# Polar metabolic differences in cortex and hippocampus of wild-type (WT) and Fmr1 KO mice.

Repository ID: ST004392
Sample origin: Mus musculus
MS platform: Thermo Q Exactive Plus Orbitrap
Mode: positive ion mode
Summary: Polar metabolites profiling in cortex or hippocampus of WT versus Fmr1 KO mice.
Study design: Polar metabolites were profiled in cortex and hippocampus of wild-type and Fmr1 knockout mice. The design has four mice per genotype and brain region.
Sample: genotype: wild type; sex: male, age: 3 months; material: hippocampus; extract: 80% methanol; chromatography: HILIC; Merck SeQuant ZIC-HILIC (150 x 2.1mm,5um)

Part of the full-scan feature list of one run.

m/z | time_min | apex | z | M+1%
113.108 | 6.68 | 5.1e6 | - | -
88.076 | 6.68 | 2.7e6 | - | -
70.066 | 6.71 | 9.1e6 | - | -
170.092 | 6.71 | 5.1e6 | - | -
152.057 | 6.76 | 1.7e7 | 1 | 6
194.102 | 6.76 | 1.5e6 | - | -
116.071 | 6.78 | 1.9e8 | - | -
284.099 | 6.78 | 9.9e6 | 1 | 10
322.054 | 6.78 | 1.5e6 | - | -
241.154 | 6.80 | 1.2e7 | 1 | 13
146.117 | 6.80 | 3.2e6 | - | -
162.112 | 6.83 | 9.5e7 | - | -
198.089 | 6.83 | 1.7e7 | 1 | 7
189.123 | 6.83 | 1.6e6 | 1 | 11
70.066 | 6.85 | 1.4e7 | 1 | 7
306.081 | 6.85 | 3.0e6 | 1 | 11
116.075 | 6.85 | 1.3e6 | 1 | 15
117.074 | 6.87 | 1.2e7 | 1 | 2
136.076 | 6.87 | 4.4e6 | - | -
116.067 | 6.87 | 1.7e6 | - | -
160.097 | 6.87 | 1.6e6 | 1 | 8
116.074 | 6.87 | 1.4e6 | 1 | 15
165.054 | 6.90 | 4.2e6 | - | -
74.097 | 6.92 | 3.0e6 | - | -
123.044 | 6.92 | 2.4e6 | - | -
170.092 | 6.95 | 8.5e6 | 1 | 8
231.170 | 6.95 | 6.8e6 | 1 | 12
119.049 | 6.97 | 1.7e6 | - | -
91.055 | 6.99 | 1.5e6 | - | -
229.154 | 7.04 | 4.6e6 | - | -
88.076 | 7.04 | 2.7e6 | - | -
182.081 | 7.07 | 2.2e7 | 1 | 10
136.076 | 7.07 | 8.5e6 | 1 | 11
165.054 | 7.07 | 6.7e6 | - | -
119.049 | 7.07 | 2.2e6 | 1 | 11
190.144 | 7.07 | 2.1e6 | 1 | 9
147.044 | 7.07 | 1.8e6 | 1 | 14
91.055 | 7.07 | 1.6e6 | - | -
161.092 | 7.07 | 1.5e6 | - | -
143.081 | 7.09 | 2.8e6 | 1 | 8
87.045 | 7.09 | 2.0e6 | - | -
162.112 | 7.11 | 7.8e8 | - | -
146.081 | 7.11 | 5.3e6 | - | -
104.071 | 7.11 | 2.2e6 | - | -
122.081 | 7.16 | 1.9e7 | 1 | 5
162.105 | 7.16 | 6.5e6 | - | -
162.121 | 7.16 | 4.3e6 | - | -
162.103 | 7.16 | 2.6e6 | - | -
162.125 | 7.16 | 1.8e6 | - | -
162.098 | 7.16 | 1.7e6 | - | -
162.123 | 7.16 | 1.5e6 | - | -
160.133 | 7.19 | 2.9e7 | 1 | 9
102.092 | 7.19 | 3.5e6 | 1 | 7
103.039 | 7.19 | 1.4e6 | - | -
162.112 | 7.21 | 9.6e8 | 1 | 7
385.128 | 7.23 | 5.1e6 | 1 | 17
163.110 | 7.23 | 3.6e6 | - | -
146.118 | 7.26 | 1.4e8 | 1 | 8
162.106 | 7.26 | 6.4e6 | - | -
162.118 | 7.26 | 5.9e6 | 1 | 7
88.076 | 7.28 | 2.5e6 | - | -
173.092 | 7.33 | 1.8e6 | - | -
175.108 | 7.35 | 9.4e6 | - | -
86.097 | 7.40 | 1.3e6 | - | -
574.094 | 7.42 | 9.1e6 | 1 | 18
166.053 | 7.42 | 4.3e6 | 1 | 5
276.144 | 7.45 | 2.4e6 | 1 | 11
118.086 | 7.50 | 7.7e6 | - | -
104.071 | 7.50 | 2.0e6 | - | -
247.058 | 7.52 | 4.7e6 | 1 | 7
98.985 | 7.52 | 1.9e6 | - | -
158.154 | 7.52 | 1.2e6 | 1 | 11
180.087 | 7.52 | 1.2e6 | - | -
168.077 | 7.57 | 2.1e6 | 1 | 7
241.129 | 7.59 | 6.2e6 | 1 | 11
259.092 | 7.59 | 1.8e6 | 1 | 12
300.165 | 7.59 | 1.7e6 | 1 | 11
277.089 | 7.59 | 1.7e6 | 1 | 10
118.086 | 7.62 | 7.9e6 | - | -
205.068 | 7.64 | 1.5e6 | - | -
157.079 | 7.64 | 1.4e6 | - | -
162.112 | 7.69 | 3.8e7 | - | -
116.071 | 7.69 | 3.8e6 | - | -
74.097 | 7.69 | 3.0e6 | - | -
88.076 | 7.69 | 2.9e6 | - | -
137.046 | 7.69 | 2.8e6 | - | -
248.113 | 7.69 | 1.8e6 | - | -
191.102 | 7.76 | 4.2e6 | - | -
174.087 | 7.76 | 3.0e6 | - | -
280.092 | 7.76 | 2.0e6 | - | -
336.087 | 7.79 | 2.3e6 | 1 | 12
255.145 | 7.79 | 1.9e6 | 1 | 16
688.893 | 7.79 | 1.3e6 | - | -
689.047 | 7.79 | 1.2e6 | - | -
274.092 | 7.81 | 7.4e6 | - | -
666.131 | 7.81 | 3.4e6 | 1 | 25
362.083 | 7.81 | 1.9e6 | - | -
259.107 | 7.81 | 1.6e6 | - | -
332.095 | 7.81 | 1.3e6 | - | -
258.110 | 7.83 | 4.5e8 | 1 | 9
104.107 | 7.83 | 1.3e7 | 1 | 7
133.074 | 7.83 | 5.5e6 | - | -
184.073 | 7.83 | 2.4e6 | - | -
689.125 | 7.83 | 1.2e6 | - | -
90.055 | 7.86 | 2.2e7 | - | -
310.113 | 7.86 | 6.4e6 | 1 | 12
292.102 | 7.86 | 4.3e6 | 1 | 13
515.212 | 7.86 | 2.7e6 | 1 | 20
106.087 | 7.86 | 2.1e6 | - | -
132.071 | 7.88 | 6.8e6 | - | -
118.086 | 7.88 | 5.5e6 | - | -
258.121 | 7.88 | 2.2e6 | - | -
284.106 | 7.88 | 1.5e6 | - | -
104.107 | 7.90 | 1.2e7 | 1 | 7
120.066 | 7.90 | 4.0e6 | 1 | 6
768.122 | 7.90 | 1.5e6 | - | -
132.060 | 7.93 | 3.6e6 | - | -
102.055 | 7.93 | 1.2e6 | - | -
74.061 | 7.93 | 1.2e6 | - | -
389.179 | 7.97 | 1.2e7 | 1 | 17
746.300 | 7.97 | 1.2e6 | - | -
133.074 | 8.00 | 2.1e7 | 1 | 6
132.071 | 8.00 | 1.3e7 | - | -
104.107 | 8.00 | 8.7e6 | - | -
348.070 | 8.02 | 5.0e7 | 1 | 10
132.068 | 8.02 | 2.9e6 | - | -
114.066 | 8.05 | 2.0e7 | - | -
132.092 | 8.05 | 4.0e6 | - | -
136.062 | 8.05 | 2.9e6 | - | -
479.139 | 8.07 | 6.5e6 | - | -
132.057 | 8.07 | 1.4e6 | - | -
132.086 | 8.09 | 3.8e6 | - | -
91.059 | 8.09 | 1.8e6 | - | -
264.143 | 8.09 | 1.2e6 | - | -
132.060 | 8.12 | 4.0e6 | - | -
133.078 | 8.14 | 1.9e6 | - | -
132.026 | 8.14 | 1.7e6 | - | -
263.146 | 8.16 | 6.7e7 | 1 | 8
90.055 | 8.16 | 5.0e7 | - | -
525.285 | 8.16 | 4.4e6 | 1 | 14
147.076 | 8.16 | 3.3e6 | - | -
480.142 | 8.16 | 1.3e6 | - | -
132.077 | 8.19 | 2.2e9 | 1 | 5
130.050 | 8.19 | 6.5e6 | - | -
741.278 | 8.19 | 1.4e6 | - | -
133.074 | 8.21 | 2.5e7 | - | -
84.045 | 8.21 | 3.9e6 | - | -
115.050 | 8.21 | 1.2e6 | - | -
114.066 | 8.23 | 3.2e7 | 1 | 5
132.126 | 8.23 | 2.4e6 | - | -
132.083 | 8.26 | 8.6e6 | - | -
795.184 | 8.26 | 1.2e6 | - | -
133.074 | 8.28 | 2.2e7 | - | -
132.065 | 8.28 | 2.6e6 | - | -
126.022 | 8.30 | 5.7e6 | - | -
664.115 | 8.30 | 5.7e6 | - | -
132.028 | 8.30 | 2.1e6 | - | -
132.072 | 8.33 | 1.5e7 | - | -
132.073 | 8.33 | 1.5e7 | - | -
132.086 | 8.33 | 3.2e6 | - | -
84.045 | 8.35 | 3.1e7 | - | -
132.060 | 8.35 | 3.0e6 | - | -
83.061 | 8.35 | 1.4e6 | - | -
133.080 | 8.37 | 7.7e7 | - | -
217.129 | 8.37 | 1.9e6 | - | -
114.066 | 8.40 | 2.4e7 | - | -
146.092 | 8.40 | 1.3e7 | - | -
129.066 | 8.40 | 1.0e7 | 1 | 7
130.045 | 8.40 | 1.2e6 | - | -
332.562 | 8.40 | 1.1e6 | 2 | 31
128.018 | 8.42 | 5.4e6 | - | -
261.144 | 8.42 | 4.0e6 | 1 | 12
83.061 | 8.42 | 1.5e6 | - | -
84.045 | 8.44 | 5.7e7 | 1 | 5
86.060 | 8.44 | 3.1e6 | - | -
132.095 | 8.44 | 1.9e6 | - | -
130.054 | 8.44 | 1.3e6 | - | -
147.076 | 8.47 | 2.9e8 | 1 | 5
130.050 | 8.49 | 2.6e8 | 1 | 5
146.092 | 8.49 | 1.5e7 | 1 | 7
101.071 | 8.49 | 6.5e6 | 1 | 6
522.120 | 8.49 | 4.7e6 | 1 | 19
148.073 | 8.49 | 2.6e6 | - | -
110.027 | 8.49 | 2.5e6 | - | -
74.097 | 8.49 | 2.0e6 | - | -
272.091 | 8.49 | 1.4e6 | - | -
126.017 | 8.52 | 2.0e6 | - | -
647.134 | 8.52 | 1.9e6 | 1 | 19
133.061 | 8.52 | 1.8e6 | - | -
147.082 | 8.52 | 1.2e6 | - | -
104.071 | 8.54 | 6.8e7 | 1 | 7
87.044 | 8.54 | 2.9e7 | - | -
148.060 | 8.54 | 6.6e6 | - | -
626.080 | 8.54 | 4.0e6 | 1 | 17
127.021 | 8.54 | 2.0e6 | - | -
751.094 | 8.54 | 1.5e6 | 1 | 30
86.060 | 8.56 | 3.7e7 | - | -
148.080 | 8.56 | 1.6e7 | - | -
501.066 | 8.56 | 7.3e6 | 1 | 12
127.025 | 8.56 | 5.6e6 | - | -
